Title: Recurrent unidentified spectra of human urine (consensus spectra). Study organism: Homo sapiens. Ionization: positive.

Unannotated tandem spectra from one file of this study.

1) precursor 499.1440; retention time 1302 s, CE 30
56.965 39
185.096 51
241.054 67
243.070 313
259.065 102
261.080 496
279.091 56
284.097 49
287.060 160
287.154 39
305.070 999
323.081 823
323.191 61
323.220 33
323.256 58
328.086 77
341.164 34
341.201 71
346.097 51
499.143 431

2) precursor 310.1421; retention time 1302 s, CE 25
56.965 8
84.960 6
85.029 19
241.054 8
243.070 15
259.065 12
261.080 31
269.049 8
269.142 6
279.091 5
287.059 32
305.071 22
310.142 999

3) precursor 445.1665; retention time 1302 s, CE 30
209.115 999
251.126 169

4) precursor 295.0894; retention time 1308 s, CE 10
226.998 5
248.999 7
295.089 999

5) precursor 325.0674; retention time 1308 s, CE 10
70.065 12
128.053 27
155.007 5
172.043 11
178.229 9
201.128 12
243.885 8
261.894 7
284.058 92
284.294 43
285.062 12
289.181 11
296.295 20
301.133 6
307.189 23
307.227 17
325.068 999

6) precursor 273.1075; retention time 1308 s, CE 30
62.982 999
84.960 46
100.076 55
255.174 34
264.991 69
273.107 130

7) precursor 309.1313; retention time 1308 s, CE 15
309.131 999

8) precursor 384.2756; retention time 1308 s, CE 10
62.025 23
68.062 25
149.904 23
188.191 21
193.010 23
247.750 26
264.903 25
343.121 235
343.155 185
344.118 82
353.140 23
361.108 29
361.166 47
361.205 27
366.325 23
384.276 999

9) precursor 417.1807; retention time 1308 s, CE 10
111.148 18
119.092 18
124.015 30
124.166 29
194.243 33
228.998 34
258.985 34
282.121 31
287.064 85
334.792 33
340.967 32
373.173 37
376.150 53
379.265 30
394.162 44
394.829 31
399.169 381
407.164 28
408.042 34
417.179 999

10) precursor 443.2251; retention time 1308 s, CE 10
133.084 7
267.192 77
268.194 6
285.277 6
315.180 27
316.182 50
317.184 11
378.858 18
379.854 13
402.124 16
402.151 14
403.075 9
403.106 37
407.277 7
420.134 10
420.161 46
425.217 8
425.310 12
443.224 999

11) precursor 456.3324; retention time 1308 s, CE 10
51.080 23
60.933 22
61.068 41
63.046 39
82.956 39
100.090 28
127.832 36
165.204 22
229.766 36
257.034 38
305.125 35
343.030 36
345.965 38
388.095 38
411.170 181
415.121 47
427.857 39
456.332 999

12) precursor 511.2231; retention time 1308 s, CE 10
70.997 45
103.114 22
120.852 46
136.938 40
206.256 44
268.872 41
335.220 51
377.202 49
381.858 48
390.714 40
391.178 44
403.974 46
415.026 41
429.672 38
451.203 69
472.512 42
511.222 999
